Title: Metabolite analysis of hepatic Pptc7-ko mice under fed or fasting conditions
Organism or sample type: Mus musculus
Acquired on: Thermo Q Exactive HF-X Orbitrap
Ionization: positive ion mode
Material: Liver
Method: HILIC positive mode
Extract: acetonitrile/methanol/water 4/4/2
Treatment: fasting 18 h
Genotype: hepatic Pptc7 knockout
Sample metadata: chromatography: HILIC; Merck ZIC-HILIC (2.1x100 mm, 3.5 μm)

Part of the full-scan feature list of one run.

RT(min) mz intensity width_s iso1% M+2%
5.35 750.5192 3.6e5 98 - -
5.36 81.0453 1.2e6 4 - -
5.36 98.0717 6.9e5 5 - -
5.42 364.2843 7.2e5 18 27 -
5.43 210.1335 2.1e6 25 9 -
5.43 139.9146 1.6e6 237 - -
5.45 81.0453 1.0e6 3 - -
5.47 502.4364 7.6e5 16 37 -
5.47 358.2373 4.0e5 14 26 -
5.52 104.1074 1.5e6 9 - -
5.52 270.2425 4.8e5 151 - -
5.56 371.2286 3.4e5 18 - -
5.56 462.3937 2.5e5 18 - -
5.66 864.6624 2.6e5 14 63 -
5.67 81.0453 9.9e5 6 - -
5.72 84.0813 7.3e5 62 - -
5.75 245.1859 2.6e5 94 - -
5.76 890.5433 3.9e5 23 63 -
5.78 250.0796 2.8e5 24 - -
5.79 228.0977 9.3e5 24 - -
5.81 71.0610 8.2e5 173 - -
5.81 141.9128 2.6e5 185 - -
5.82 104.9927 2.8e6 70 - -
5.82 104.1074 1.5e6 19 8 -
5.82 97.0765 8.6e5 116 - -
5.85 516.2988 1.6e6 63 28 -
5.85 192.1594 1.3e6 29 - -
5.85 539.2840 1.3e6 74 - -
5.85 709.5148 7.6e5 141 - -
5.85 695.4990 5.2e5 142 - -
5.85 446.3990 4.2e5 17 - -
5.86 776.5569 4.9e5 21 - -
5.88 463.2702 1.1e6 69 - -
5.88 645.2404 2.4e5 43 - -
5.92 498.2882 2.5e6 63 30 5
5.92 81.0453 1.1e6 10 - -
5.92 289.2483 5.3e5 14 - -
5.92 113.0712 5.1e5 7 - -
5.93 680.4799 3.0e6 151 - -
5.93 98.0717 6.9e5 8 - -
5.93 512.5037 2.5e5 51 - -
5.94 104.9927 2.8e6 6 - -
5.94 125.0904 2.9e5 69 - -
5.94 448.3783 2.6e5 19 - -
5.96 178.1338 6.9e5 18 - -
5.97 753.5628 2.8e5 23 - -
6.01 374.3626 5.1e5 20 - -
6.11 104.1074 1.6e6 11 7 -
6.13 748.5272 1.4e6 28 49 -
6.14 708.5114 1.4e6 144 - -
6.14 752.5594 5.1e5 29 - -
6.14 682.4861 3.8e5 77 - -
6.14 746.5089 2.8e5 24 - -
6.15 79.9903 1.5e6 8 - -
6.15 138.0681 1.3e6 21 - -
6.15 140.0651 4.4e5 20 - -
6.15 608.3944 2.7e5 52 - -
6.16 174.1852 2.3e6 16 11 -
6.22 681.4833 1.4e6 165 - -
6.22 98.0717 6.2e5 6 - -
6.23 460.2689 4.4e5 174 - -
6.24 167.1291 3.1e5 66 - -
6.28 346.3313 1.6e6 18 22 -
6.28 813.5221 9.2e5 26 - -
6.28 526.4312 4.5e5 85 - -
6.28 828.4940 3.4e5 24 - -
6.28 556.4417 2.9e5 48 - -
6.28 834.5003 2.5e5 17 - -
6.30 724.5277 1.5e6 22 41 -
6.30 607.3908 6.3e5 74 - -
6.30 433.2411 3.3e5 76 - -
6.31 194.1539 1.4e6 14 - -
6.31 148.0604 6.8e5 183 - -
6.33 86.0970 2.4e6 153 - -
6.33 432.2379 1.0e6 173 - -
6.33 468.3893 2.8e5 165 - -
6.34 650.5225 2.8e5 24 - -
6.35 416.2144 8.7e5 168 - -
6.36 171.1491 2.1e6 22 11 -
6.36 81.0453 1.1e6 5 - -
6.36 98.0717 8.2e5 5 - -
6.36 177.1386 7.3e5 69 14 -
6.37 142.1227 4.5e5 277 - -
6.38 448.4147 3.7e5 16 - -
6.40 138.1026 6.1e5 71 - -
6.40 432.3834 5.5e5 22 - -
6.41 112.0872 1.3e6 5 - -
6.43 402.3363 2.6e5 21 - -
6.43 788.5198 2.9e6 25 - -
6.43 812.5190 1.9e6 27 - -
6.43 814.5346 1.3e6 23 40 -
6.43 332.3158 8.8e5 14 23 -
6.43 649.5190 5.2e5 26 - -
6.43 651.5346 4.4e5 20 - -
6.44 482.4050 4.4e5 87 29 -
6.46 345.2205 4.6e5 13 25 -
6.48 789.5238 1.3e6 25 - -
6.49 794.5627 1.6e6 24 - -
6.49 79.9903 1.4e6 18 - -
6.49 625.5183 6.2e5 17 41 -
6.49 540.4470 2.5e5 71 - -
6.51 102.0918 7.2e5 96 - -
6.51 188.1644 4.3e5 26 - -
6.51 144.0768 2.6e5 24 - -
6.52 112.0872 1.3e6 6 - -
6.52 810.5041 3.5e5 23 - -
6.53 795.5682 4.9e5 23 - -
6.53 570.4573 3.4e5 74 - -
6.53 247.0937 2.7e5 48 - -
6.54 809.4909 3.4e5 17 - -
6.56 81.0453 1.4e6 4 - -
6.57 112.0872 1.3e6 4 - -
6.57 98.0718 7.8e5 6 - -
6.57 113.0713 5.8e5 5 - -
6.58 205.9438 3.1e5 105 - -
6.58 785.4941 3.0e5 17 - -
6.59 623.5032 2.5e6 15 45 -
6.59 802.4776 1.4e6 15 44 26
6.59 754.5385 1.0e6 17 46 -
6.59 808.4865 7.0e5 15 - -
6.59 752.5214 2.6e5 17 43 -
6.61 86.0970 2.2e6 8 - -
6.61 750.5094 2.8e5 12 - -
6.61 156.0842 2.7e5 21 - -
6.62 79.9903 1.5e6 11 - -
6.62 100.0510 4.8e5 19 - -
6.62 284.0988 4.8e5 43 - -
6.62 162.1488 3.6e5 17 - -
6.64 136.0618 2.4e6 4 - -
6.64 104.1074 1.8e6 20 - -
6.65 363.3299 2.5e5 12 - -
6.66 599.5034 1.2e6 12 46 -
6.68 362.3263 1.2e6 12 - -
6.68 760.4914 6.9e5 10 40 -
6.68 784.4913 5.9e5 16 - -
6.68 778.4773 3.7e5 10 64 -
6.69 434.3991 4.2e5 12 - -
6.71 123.0555 1.6e6 28 - -
6.71 81.0453 9.8e5 3 - -
6.71 126.0663 3.6e5 20 - -
6.71 258.1085 2.5e5 15 - -
6.72 136.0618 2.7e6 22 - -
6.72 111.0920 9.7e5 73 - -
6.72 98.0717 9.0e5 3 - -
6.72 113.0712 4.2e5 3 - -
6.72 254.1175 2.6e5 22 - -
6.76 79.9903 1.4e6 17 - -
6.76 123.9409 1.3e6 44 - -
6.76 120.9664 8.8e5 41 - -
6.76 601.5188 8.3e5 10 45 -
6.77 112.0872 1.3e6 24 - -
6.79 199.0012 6.2e5 45 - -
6.79 189.9699 2.8e5 20 - -
6.79 747.5665 2.7e5 9 - -
6.80 98.0717 6.6e5 4 - -
6.82 722.5092 9.0e5 93 - -
6.82 139.1311 6.5e5 46 - -
6.82 603.5342 5.7e5 9 49 -
6.82 726.4625 5.4e5 49 - -
6.82 234.0770 3.1e5 26 - -
6.82 242.2842 2.7e5 17 - -
6.83 332.3309 3.0e6 23 25 -
6.83 104.1074 2.1e6 9 - -
6.83 303.3087 3.0e5 39 - -
6.84 702.4132 6.5e5 49 - -
6.84 892.6943 5.9e5 18 - -
6.84 270.3154 4.6e5 18 22 -
6.84 360.3621 4.3e5 18 - -
6.84 165.1387 2.7e5 18 - -
6.85 714.5065 2.2e6 7 50 -
6.85 736.4894 5.3e5 7 40 -
6.85 754.4781 5.0e5 5 46 -
6.86 721.5067 1.7e6 95 - -
6.86 575.5034 1.6e6 7 40 10
6.86 212.0951 1.1e6 180 - -
6.86 334.2949 3.7e5 10 - -
6.86 257.0743 3.1e5 15 - -
6.86 220.1332 3.0e5 13 - -
6.86 750.5220 3.0e5 15 - -
6.86 192.9445 2.6e5 22 - -
6.86 478.2932 2.6e5 16 - -
6.89 560.2627 7.2e5 10 - -
6.89 526.2926 6.8e5 22 - -
6.89 284.9723 3.8e5 21 - -
6.89 314.2881 3.4e5 22 - -
6.89 214.2529 2.9e5 22 - -
6.89 94.0456 2.7e5 13 - -
6.89 136.0482 2.7e5 15 - -
6.90 86.0970 2.9e6 20 6 -
6.90 480.2778 2.5e6 12 31 -
6.90 104.1074 2.3e6 8 6 -
6.90 186.9953 1.2e6 28 - -
6.90 118.0865 8.7e5 364 - -
6.90 202.9692 6.1e5 27 - -
6.90 166.0975 2.6e5 11 - -
6.90 300.3261 2.5e5 23 - -
6.91 130.1591 1.7e6 41 - -
6.91 539.2841 6.3e5 14 - -
6.91 238.1437 2.8e5 12 - -
6.92 231.1702 7.5e5 21 16 -
6.93 146.0188 2.7e6 40 - -
6.93 265.1546 8.1e5 15 - -
6.93 272.2946 6.1e5 20 - -
6.93 473.2646 3.7e5 26 - -
6.93 281.1858 3.3e5 10 - -
6.93 793.0542 2.7e5 8 - -
6.93 690.5069 2.5e5 7 - -
6.94 244.2634 1.9e6 32 20 -
6.94 313.2846 1.5e6 22 - -
6.94 107.9672 1.3e6 5 - -
6.94 913.5290 9.2e5 11 63 28
6.94 865.5277 8.5e5 13 50 25
6.94 330.3364 6.4e5 44 - -
6.94 889.5277 5.7e5 12 63 -
6.94 165.1135 4.7e5 247 - -
6.94 893.6978 3.7e5 18 - -
6.94 480.3086 3.4e5 15 - -
6.94 723.5126 2.9e5 21 - -
6.94 460.3784 2.8e5 10 - -
6.94 881.5058 2.6e5 13 - -
6.95 124.1122 6.3e5 29 - -
6.95 805.0528 4.1e5 8 - -
6.95 817.0508 3.5e5 9 64 -
6.96 115.1232 1.2e6 17 - -
6.96 239.1059 7.3e5 13 - -
6.96 158.1539 4.9e5 14 - -
6.96 139.1229 3.2e5 30 - -
6.96 259.2825 3.1e5 23 - -
6.96 216.1231 2.9e5 21 - -
6.96 169.1335 2.7e5 15 - -
6.97 307.0437 2.7e6 8 11 8
6.97 199.9990 2.1e6 47 - -
6.97 332.0963 1.2e6 7 - -
6.97 187.0535 5.2e5 8 - -
6.97 222.0549 4.9e5 24 - -
6.97 559.1513 4.1e5 5 - -
6.97 371.3265 3.1e5 5 - -
6.97 91.0547 2.7e5 9 - -
6.97 140.0018 2.7e5 19 - -
6.98 148.0426 1.6e6 13 - -
6.98 196.1808 8.8e5 8 - -
6.98 482.3241 5.7e5 15 - -
6.98 178.0723 5.3e5 12 - -
6.98 806.0601 3.0e5 5 - -
6.98 376.0474 2.8e5 7 - -
6.99 885.5494 8.8e5 5 54 -
6.99 884.5465 8.0e5 7 - -
6.99 343.2952 7.1e5 4 - -
6.99 931.5280 6.8e5 5 73 -
6.99 836.5482 6.1e5 29 60 -
6.99 462.3939 5.5e5 12 31 -
6.99 860.5439 5.3e5 7 57 -
6.99 816.5489 3.3e5 13 - -
7.00 909.5455 2.9e6 6 66 21
7.00 256.2997 1.4e6 16 19 -
7.00 454.2925 6.5e5 23 - -
7.00 138.0428 5.7e5 8 - -
7.00 907.5312 4.3e5 4 - -
7.00 299.2693 4.1e5 9 - -
7.00 817.5548 3.5e5 13 - -
7.00 537.1686 3.4e5 6 - -
7.01 625.5191 1.9e6 5 48 -
7.01 102.1281 1.9e6 10 - -
7.01 476.3008 6.4e5 9 - -
7.01 902.5747 4.5e5 5 - -
7.01 170.0924 2.7e5 39 - -
7.01 138.0564 2.5e5 7 - -
7.02 125.1074 1.2e6 15 - -
7.02 852.5497 7.3e5 12 - -
7.02 925.5171 3.5e5 5 - -
7.02 346.2374 2.7e5 7 - -
7.03 904.5899 3.0e6 6 54 16
7.03 104.1074 2.0e6 4 - -
7.03 563.2650 6.1e5 5 43 -
7.03 870.5424 4.3e5 10 - -
7.03 871.5429 4.2e5 4 - -
7.03 140.0682 2.6e5 19 - -
7.04 174.1488 1.7e6 13 - -
7.04 240.1018 1.1e6 9 - -
7.04 102.0343 3.6e5 20 - -
7.05 790.5737 1.3e6 7 48 -
7.05 826.5341 7.3e5 13 46 -
7.06 848.5534 8.1e5 9 - -
7.06 772.5486 5.8e5 8 - -
7.06 816.5904 4.9e5 4 - -
7.07 794.6049 2.3e6 9 - -
7.07 792.5887 1.6e6 8 46 -
7.07 599.5034 1.5e6 7 44 -
7.07 818.5684 1.3e6 8 67 -
7.07 818.6038 1.1e6 7 - -
7.07 860.6163 1.0e6 7 - -
7.07 862.6296 5.5e5 6 - -
7.07 859.5359 4.0e5 4 - -
7.08 105.0427 3.1e6 17 - -
7.08 793.5575 1.4e6 9 - -
7.08 848.6144 9.0e5 7 64 -
7.08 820.6204 7.0e5 7 58 -
7.09 820.5232 2.1e6 11 - -
7.10 766.5732 1.5e6 7 71 -
7.10 824.6172 1.2e6 6 62 -
7.10 759.9248 1.0e6 3 - -
7.10 783.9889 6.9e5 8 - -
7.11 794.5663 2.1e6 9 44 -
7.11 755.5429 1.7e6 11 - -
7.11 795.6088 1.3e6 9 43 -
7.11 777.2354 5.9e5 4 - -
7.11 800.9876 4.8e5 4 - -
7.13 792.5527 2.5e6 9 - -
7.13 768.5529 2.3e6 8 49 -
7.13 768.5890 1.9e6 7 52 21
7.13 802.5369 1.8e6 8 62 -
7.13 821.5290 1.4e6 8 56 -
7.13 757.2007 1.1e6 8 - -
7.14 800.6174 2.1e6 8 45 -
7.14 363.3003 6.3e5 12 - -
7.15 774.5629 9.8e5 9 - -
7.15 760.9296 6.6e5 7 - -
7.16 746.6053 1.1e6 7 - -
7.16 575.5035 9.0e5 4 - -
7.16 742.5382 4.2e5 7 - -
7.16 743.5408 4.2e5 5 - -
7.16 125.0000 2.8e5 5 - -
7.17 718.5752 3.8e5 5 - -
7.18 754.4772 8.4e5 4 - -
7.18 728.5225 4.3e5 5 - -
7.19 770.0617 6.8e5 4 65 -
7.19 836.5474 6.0e5 5 - -
7.19 747.6079 5.0e5 6 - -
7.19 863.5571 4.4e5 4 - -
7.19 729.5247 3.8e5 4 - -
7.19 139.1311 2.9e5 7 - -
7.20 781.0529 9.7e5 7 - -
7.20 782.0573 8.4e5 7 - -
7.20 766.5354 7.4e5 10 - -
7.20 720.5906 6.3e5 4 - -
7.20 360.2012 3.9e5 3 - -
7.20 704.5207 3.9e5 4 - -
7.20 178.0723 3.3e5 4 - -
7.20 192.1021 2.6e5 4 - -
7.20 101.1078 2.6e5 7 - -
7.20 117.1106 2.5e5 9 - -
7.21 104.9927 3.3e6 6 - -
7.21 706.5373 2.2e6 5 48 -
7.21 158.1176 2.2e6 6 9 -
7.21 720.5531 1.2e6 4 49 -
7.21 88.1126 8.2e5 11 - -
7.21 752.5243 8.0e5 11 56 -
7.21 258.2791 5.3e5 8 - -
7.21 74.0607 4.6e5 24 - -
7.22 291.0698 2.4e6 5 11 -
7.22 120.0809 1.4e6 4 - -
7.22 680.4791 1.2e6 10 47 -
7.22 307.0438 5.6e5 7 - -
7.22 318.3000 5.6e5 11 - -
7.22 482.3241 4.9e5 9 - -
7.22 132.1020 4.5e5 7 - -
7.22 118.0865 4.4e5 11 - -
7.22 332.0963 3.6e5 4 - -
7.22 157.1336 3.5e5 11 - -
7.22 128.1435 3.2e5 5 - -
7.23 822.5366 7.8e5 5 - -
7.23 793.0547 6.9e5 5 - -
7.23 805.0517 6.7e5 6 - -
7.23 881.5011 6.4e5 5 46 -
7.23 806.0602 6.3e5 5 - -
7.23 305.3032 4.9e5 14 - -
7.23 302.3052 4.2e5 9 - -
7.23 313.2847 4.1e5 8 - -
7.23 163.1229 3.2e5 9 - -
7.23 286.3104 2.7e5 5 - -
7.23 702.4132 2.7e5 7 - -
7.23 917.5582 2.6e5 5 - -
7.24 865.5278 2.1e6 7 45 -
7.24 685.4360 1.1e6 8 48 -
7.24 454.2923 1.0e6 11 - -
7.24 186.1852 9.1e5 5 - -
7.24 114.0665 9.1e5 14 - -
7.24 889.5273 8.6e5 8 63 -
7.24 824.5536 7.8e5 6 46 -
7.24 131.0816 7.7e5 9 - -
7.24 415.2108 6.2e5 10 - -
7.24 794.0616 6.2e5 7 72 -
7.24 212.0951 5.9e5 11 - -
7.24 807.0667 5.6e5 5 - -
7.24 914.5333 5.0e5 9 59 -
7.24 893.5580 5.0e5 6 - -
7.24 817.0498 4.9e5 4 - -
7.24 212.1182 3.7e5 10 - -
7.25 102.0917 3.3e6 5 - -
7.25 124.0871 1.9e6 8 - -
7.25 136.0618 1.0e6 15 - -
7.25 143.1179 7.8e5 10 - -
7.25 112.0872 5.7e5 10 - -
7.25 244.2634 5.2e5 9 - -
7.25 262.1913 5.1e5 11 - -
7.25 627.5334 4.3e5 10 51 -
7.25 230.1864 4.1e5 3 - -
7.25 115.1232 4.0e5 10 - -
7.25 155.1178 3.6e5 9 - -
7.25 764.5286 3.2e5 5 - -
